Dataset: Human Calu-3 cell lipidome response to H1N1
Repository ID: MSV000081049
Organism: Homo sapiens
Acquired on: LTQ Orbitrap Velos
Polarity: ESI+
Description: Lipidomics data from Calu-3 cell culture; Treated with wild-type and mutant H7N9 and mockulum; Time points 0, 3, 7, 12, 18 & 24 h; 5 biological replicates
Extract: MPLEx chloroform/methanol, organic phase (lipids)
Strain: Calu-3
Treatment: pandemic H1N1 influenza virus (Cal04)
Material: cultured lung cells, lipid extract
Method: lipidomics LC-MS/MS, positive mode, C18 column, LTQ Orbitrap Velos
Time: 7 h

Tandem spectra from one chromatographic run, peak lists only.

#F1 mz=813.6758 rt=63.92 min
     Ion m/z    intensity
    184.0213          999
    184.9611           26
    207.9611           55
    487.2087           32
    488.4959           23
    489.3392           61
    606.6028           37
    628.6533           35
    630.5264           34
    715.5656           87
    726.6605           48
    754.5168          306
    755.4788           27
    783.7113           34
    795.7489          194
    796.6394           31

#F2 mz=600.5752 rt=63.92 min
     Ion m/z    intensity
    252.2340          999
    253.1544           23
    254.2846           36
    376.4200           64
    378.4169           62
    582.5723           27
    583.6230          206

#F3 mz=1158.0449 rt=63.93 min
     Ion m/z    intensity
    281.2672          403
    328.9904          137
    346.2130          563
    390.0090          129
    422.3781          321
    503.3599          110
    567.3926          173
    620.2377          791
    625.5143          223
    635.5679          478
    638.3942          115
    671.9951          327
    709.6469          177
    711.6870          577
    721.3942          325
    756.5912          690
    813.8300          548
    834.6699          161
    847.8966          413
    867.0725          452
    886.8950          500
    906.4070          334
    928.7219          506
    967.7164          513
    969.7719          435
    997.0767          607
   1012.5010          129
   1023.8214          148
   1025.9154          279
   1059.5779          608
   1098.6570          738
   1101.7455          273
   1116.8639          341
   1128.1769          442
   1139.8519          999
   1140.6545          633

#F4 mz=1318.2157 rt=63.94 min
     Ion m/z    intensity
    330.7816          288
    512.1033          111
    551.0294          171
    609.5541          123
    633.6374          236
    643.8680          129
    670.8018          667
    691.5254          170
    705.1152          162
    713.2214          219
    734.5143          108
    783.4142          256
    788.7424          140
    801.3926          129
    850.8739          206
    862.7166          108
    897.1959          370
   1040.5984          120
   1074.3154          162
   1076.7998          182
   1092.8751           67
   1096.4836           70
   1105.5928           62
   1194.0850          235
   1203.6537          174
   1208.3243          245
   1218.3179          176
   1231.5753          101
   1255.4958          230
   1271.1045          162
   1277.8362          159
   1280.9321          218
   1285.9447          142
   1299.9492          509
   1300.8409          999
   1307.7362          113

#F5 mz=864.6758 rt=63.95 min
     Ion m/z    intensity
    184.0301          104
    497.4016           68
    498.3407           71
    540.2176           24
    608.3880           37
    681.6779          188
    740.5731           27
    804.6118           38
    805.5973          999
    847.0142           24

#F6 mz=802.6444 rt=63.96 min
     Ion m/z    intensity
    183.9875          999
    185.0581          197
    186.0617           65
    504.5127           20
    591.5835           46
    661.6707          391
    759.5726           55
    784.8246           74

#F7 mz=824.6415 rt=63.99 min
     Ion m/z    intensity
    184.1035          999
    185.1011           21
    538.6605           27
    640.9271           21
    641.7434           41
    644.6421          206
    662.7916           82
    683.5753           49
    726.7347           37
    764.7415           56
    765.6774          697
    781.7104           77

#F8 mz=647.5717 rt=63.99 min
     Ion m/z    intensity
     91.9951          325
     95.0842          703
     97.1000          661
     98.9299          343
    101.8566          285
    109.0998          793
    110.9992          316
    111.1154          843
    111.9463          382
    123.1144          465
    149.1646          392
    151.1447          451
    183.9016          389
    184.0689          574
    262.2504          630
    333.3645          376
    335.1896          726
    338.4096          364
    349.1676          999
    359.2375          327
    442.1452          352
    494.6716          386
    591.3808          531
    625.8603          336
    631.9932          359

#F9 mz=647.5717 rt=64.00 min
     Ion m/z    intensity
    179.1932           34
    247.1488           29
    256.2693           30
    263.2859           49
    265.2751           57
    268.2966           45
    271.2350           31
    281.3222           31
    289.3223           29
    305.1928           54
    319.3700           37
    335.2473           35
    341.4015           47
    349.2093          313
    368.4232           32
    388.4677           36
    390.3778           69
    391.2870          207
    392.3867           30
    405.3558           43
    427.4083           35
    479.4052           67
    492.4588           35
    529.5291           54
    535.3458           49
    543.3542           40
    559.6940          108
    573.3622           69
    586.1407           52
    587.5512          126
    591.4678          683
    611.6084           44
    617.6484          106
    629.6160          999
    630.6603          525
    638.7687           35

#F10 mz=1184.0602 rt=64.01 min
     Ion m/z    intensity
    368.4228          188
    523.2919           68
    548.3955          154
    576.3748          345
    578.1746          155
    588.6110           42
    594.6242           96
    654.5269           55
    749.0093          169
    772.5468          163
    809.4760          137
    833.5874          254
    849.7023           73
    869.8026          303
    888.8090          273
    938.1354          253
    948.7230           97
    969.2317          241
    971.9211          146
    993.4634           84
   1027.4174          290
   1040.0055          112
   1049.8754          169
   1072.8688          196
   1080.5168          146
   1090.2032          104
   1096.1700           66
   1113.2119          191
   1123.3190           59
   1124.1945          263
   1124.8789          128
   1135.7979          109
   1165.2413          224
   1166.3143          999
   1167.1011          308
   1167.7272          221

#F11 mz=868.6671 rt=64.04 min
     Ion m/z    intensity
    184.0013          999
    207.9575           27
    464.3266           66
    488.3247           26
    490.5655           27
    544.0351           38
    584.2723           26
    601.5356           23
    661.9048           67
    685.6726           25
    770.6418           34
    781.4531           66
    786.6005          311
    787.6105           31
    808.6909           33
    809.7310           70
    825.5840           23
    850.7098           88
    859.4574           30

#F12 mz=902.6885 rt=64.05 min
     Ion m/z    intensity
    183.9773          999
    464.3393           23
    493.4861           41
    520.5087           29
    550.4893           22
    592.6056           69
    718.2744           25
    761.7738          518
    841.8580           27
    842.6646          214
    843.6207          193
    844.4001           21
    858.6323           37
    859.7424           47
    884.0225           57
    884.8228           65
    885.6731           29

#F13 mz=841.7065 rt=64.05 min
     Ion m/z    intensity
    184.0709          999
    184.9913           55
    207.9289           40
    532.2878           39
    557.4683           20
    572.7634           21
    575.5881           41
    656.2208           36
    656.9915           26
    658.7921           47
    673.9148           21
    699.7947           26
    700.6934           27
    701.5573           30
    755.0537           34
    767.5975           23
    781.8688           38
    782.6733          180
    798.7135           23
    823.7491          378
    832.2773           77

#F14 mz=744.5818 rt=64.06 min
     Ion m/z    intensity
    183.9680          999
    378.3079           24
    504.4318           51
    603.5659          434
    683.6558           25
    684.5273          192
    685.5500           86
    725.7712           35
    726.6221           75

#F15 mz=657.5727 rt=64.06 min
     Ion m/z    intensity
     93.0687           85
     95.0844          209
    105.0686           81
    107.0842           92
    109.0998          150
    117.0684           89
    119.0840          133
    121.0996          168
    123.1153           70
    131.0838          195
    133.0993          152
    135.1150          127
    145.0992          187
    147.1148          130
    149.1304           67
    159.1145          171
    161.1303          119
    171.1144           86
    173.1300          159
    175.1456          104
    185.1297           78
    187.1454          147
    189.1611           90
    199.1454           75
    201.1608          305
    203.1767           90
    213.1607           83
    215.1763          261
    264.2650          121
    290.2802           78
    295.2379          175
    313.2483          999
    331.2585          103
    341.2792           74
    387.2843          123
    657.5698          167

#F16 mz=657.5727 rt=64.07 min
     Ion m/z    intensity
    201.1043           43
    213.1577           28
    215.1574           62
    229.2313           28
    264.3299           29
    265.2604           22
    285.2295           25
    290.2539           40
    295.2007          142
    297.3248           28
    309.3047           22
    313.2405          437
    315.2393           50
    331.3607           38
    341.2607           47
    369.2951           69
    371.2657           32
    372.2835           22
    387.2907          530
    389.2809          724
    391.3642           28
    405.3678           21
    415.3304           37
    417.4155           34
    561.5743           21
    564.6896           31
    565.6729           78
    583.6006           31
    601.6403           29
    611.5540           22
    638.6254          106
    639.6050          999

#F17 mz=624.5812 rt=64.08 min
     Ion m/z    intensity
    207.1897           50
    223.2295           35
    224.1601           53
    263.0530           39
    269.2957           94
    297.1980          274
    302.8582           28
    327.2112           29
    339.3833          162
    359.1556           45
    370.1596           42
    382.3833          291
    387.0385           63
    393.3680           77
    412.0740          209
    433.2572          146
    437.4187           91
    450.3509          114
    455.1638           92
    484.4992           33
    492.3663           57
    512.4866          162
    537.1041           20
    562.4907           24
    567.3240           68
    568.5268          126
    577.3593           64
    589.6945          408
    595.7722          135
    606.6356          999
    607.5309          246
    609.1338          135

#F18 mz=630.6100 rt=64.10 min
     Ion m/z    intensity
    252.2652          130
    264.2649          999
    282.2751          193

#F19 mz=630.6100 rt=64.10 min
     Ion m/z    intensity
    264.2407          659
    282.2774           62
    366.3795           37
    408.4871           36
    600.6279          167
    612.6797          999
    630.6028          444

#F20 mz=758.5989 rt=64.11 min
     Ion m/z    intensity
    183.9855          901
    266.1993           20
    281.0826          138
    294.3008           37
    298.9661           21
    339.2438           62
    355.1263           21
    364.2284          668
    367.3117          316
    390.3547           35
    392.3096          999
    395.3747          263
    420.2881          443
    429.1866           70
    446.4709           36
    448.2632           36
    502.3114           40
    503.0712          101
    504.3797           25
    617.5189           30
    699.5787           72
    740.6315          508

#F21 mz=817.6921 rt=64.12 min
     Ion m/z    intensity
    184.0175          999
    185.0019          164
    186.0056           55
    758.6279           67
    799.8212          185

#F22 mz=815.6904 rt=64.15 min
     Ion m/z    intensity
    184.0017          999
    184.9720          102
    757.5812           27
    798.7227          205

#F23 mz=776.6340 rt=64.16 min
     Ion m/z    intensity
    183.9967          999
    184.9833          267
    186.0427           82
    385.1976           23
    392.2993           52
    591.5551          263
    635.6818           49
    652.7258           22
    733.5872           26
    758.7954           24
    776.6244           48

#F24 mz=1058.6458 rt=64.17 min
     Ion m/z    intensity
    312.3071           65
    329.0207           98
    331.0375          104
    390.0637          113
    426.0371          289
    428.0983          119
    430.3427           58
    431.3330          213
    432.4485          109
    454.1847           72
    477.5629           67
    504.6037           69
    565.4668           85
    567.2733           79
    582.3651           70
    621.4174           89
    649.8020           90
    650.5544           59
    651.6211          121
    747.5012           97
    748.4775          416
    749.6190          563
    777.6747           71
    785.4628           67
    849.8173           66
    935.8912           71
    988.0890           76
   1002.7532          255
   1009.5348           68
   1017.0432           56
   1020.7343          416
   1022.8397          999
   1023.7778           74
   1028.8783           77
   1038.6451           89
   1040.9792          470

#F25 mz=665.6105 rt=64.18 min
     Ion m/z    intensity
    311.3538          999
    312.0217           25
    552.5123           59
    553.3672           35
    578.3414           21
    607.5916           23
    608.5674          132
    609.5342          369
    630.7631           90
    643.7626           22
    647.7127          106
    648.7760           65

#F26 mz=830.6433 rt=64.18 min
     Ion m/z    intensity
    184.0016          281
    645.7142           24
    687.7905           60
    688.7548          111
    689.7190          999
    771.6936           27
    787.6241           85
    812.8433           23

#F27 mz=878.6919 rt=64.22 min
     Ion m/z    intensity
    184.0575          999
    185.1449           32
    564.5097           20
    570.0820           33
    594.4250           20
    656.8461           35
    695.6487          178
    696.5377           28
    719.6237           36
    731.4541           24
    736.9229           58
    737.7598          594
    755.7062           21
    777.5878           21
    816.7614           26
    819.0018           96
    819.6337          859
    820.7220           63
    822.6797           31
    837.3799           21
    846.6277           51
    853.2100           21
    859.8849           21
    860.7446          180
    861.6892           21

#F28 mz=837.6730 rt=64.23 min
     Ion m/z    intensity
    146.9798          142
    184.0708           33
    614.6142           25
    632.6271           22
    654.6069          999
    778.5981          416
    837.6829           82

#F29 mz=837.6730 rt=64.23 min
     Ion m/z    intensity
    654.6934           35
    778.6622          999

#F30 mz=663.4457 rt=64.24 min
     Ion m/z    intensity
    265.2506           21
    551.3162          155
    607.3931          999
    645.6756           21

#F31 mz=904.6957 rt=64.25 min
     Ion m/z    intensity
    184.0003          999
    184.9485          221
    186.1456           73
    493.4265           33
    561.6329           21
    592.6082           24
    593.5405           62
    594.5713           37
    643.4879           27
    646.7922           20
    683.7516           20
    697.5923           31
    720.9230           72
    721.7427          117
    727.9069           24
    763.7361          123
    792.0067           21
    832.0988           22
    845.6377          500
    846.8853           22
    848.4976           28
    850.8525           26
    872.7579           20
    874.7546           24
    883.3470           30
    886.1455          125
    886.9128          129
    887.7823           36

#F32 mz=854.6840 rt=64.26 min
     Ion m/z    intensity
    183.9732          999
    184.9540          230
    185.8855           42
    504.3763           26
    514.2494           20
    588.6780           21
    590.2103           26
    671.6393           55
    711.6635           22
    713.7396          942
    794.8043          100
    795.6310          898
    796.7133           23
    811.5006           39
    825.0034           22
    836.7920          104
    837.6307           72
    845.1785           74
    846.0383           48

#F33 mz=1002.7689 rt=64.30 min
     Ion m/z    intensity
    432.3444           39
    490.8041           38
    491.6978           49
    517.4487           38
    529.6201           46
    546.6982           56
    547.4213           41
    548.5875           45
    566.4603           75
    574.5401           84
    576.8035           47
    617.7451           32
    660.7151          391
    676.5393           34
    678.8066           70
    706.8276           37
    734.6586           30
    738.3715           41
    775.7213           63
    784.8254           49
    812.5787           31
    814.7328           50
    819.7784           37
    840.3929           41
    848.7086           30
    886.8770           29
    918.8883           61
    939.8352           40
    942.4010          182
    943.0878          113
    944.7960           62
    956.1306           39
    968.9526           50
    983.6442           49
    984.9458          999
    985.7094          125

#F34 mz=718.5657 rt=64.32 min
     Ion m/z    intensity
    184.0130          999
    577.5214          154
    699.8440           46
    700.7754           61

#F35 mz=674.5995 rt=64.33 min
     Ion m/z    intensity
    275.3233           23
    311.3655           21
    313.2559           35
    350.2553           24
    387.3196           41
    389.4364           27
    432.4825           27
    461.3444           27
    568.8199           39
    614.5338           22
    616.5438           33
    629.6114           36
    638.7004           43
    639.6420          109
    644.8627           33
    655.6785           23
    656.8762          173
    657.6192          999
    665.5667           21

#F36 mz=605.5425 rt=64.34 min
     Ion m/z    intensity
     93.0690           12
     95.0844          115
     97.1000           71
    107.0842           16
    109.0998           95
    111.1155           39
    121.0996           48
    123.1153           55
    125.1307            7
    135.1150           55
    137.1306           29
    149.1304           25
    163.1456           11
    165.1615           17
    177.1613            5
    236.2340           46
    237.2373           22
    247.2387           34
    249.2548           10
    254.2435            7
    264.2649           51
    265.2499           81
    267.2644           40
    282.2748           10
    283.2792            8
    293.2796            7
    335.1750            6
    341.3006           29
    513.4955           80
    531.5074            9
    605.5410          999

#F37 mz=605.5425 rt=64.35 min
     Ion m/z    intensity
    135.0933           49
    137.0723           53
    139.1382           41
    167.1679           59
    182.1022           72
    205.2317           39
    243.1589          123
    247.2439          365
    263.1951           47
    265.2375          999
    266.2078           58
    267.2787          306
    283.9899           31
    293.3586           73
    303.2899           82
    312.2852           52
    319.3514           35
    321.3077          184
    339.7030           35
    347.2720           32
    349.2817           71
    441.3039           39
    447.5427           69
    495.9167           73
    524.5674           69
    531.6543          571
    532.5493           65
    539.6342           88
    540.8885           97
    545.5068           90
    549.6559           87
    573.8083           35
    575.7485           70
    583.5918           47
    587.5901          262
    602.2318           35

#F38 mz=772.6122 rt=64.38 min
     Ion m/z    intensity
    166.0895           33
    183.9829          999
    434.4650           47
    480.7610           41
    504.3776           44
    509.4746           21
    712.6639           25
    713.6064          225
    754.8982           50

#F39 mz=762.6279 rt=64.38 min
     Ion m/z    intensity
    183.9991          999
    184.9904           92
    510.1727           32
    538.4282           21
    616.7967           22
    638.6186           30
    639.6076           72

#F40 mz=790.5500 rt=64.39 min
     Ion m/z    intensity
    184.0844          673
    185.0961          331
    186.0663           80
    579.3795          424
    607.8191          367
    649.8566          199
    666.7750          999
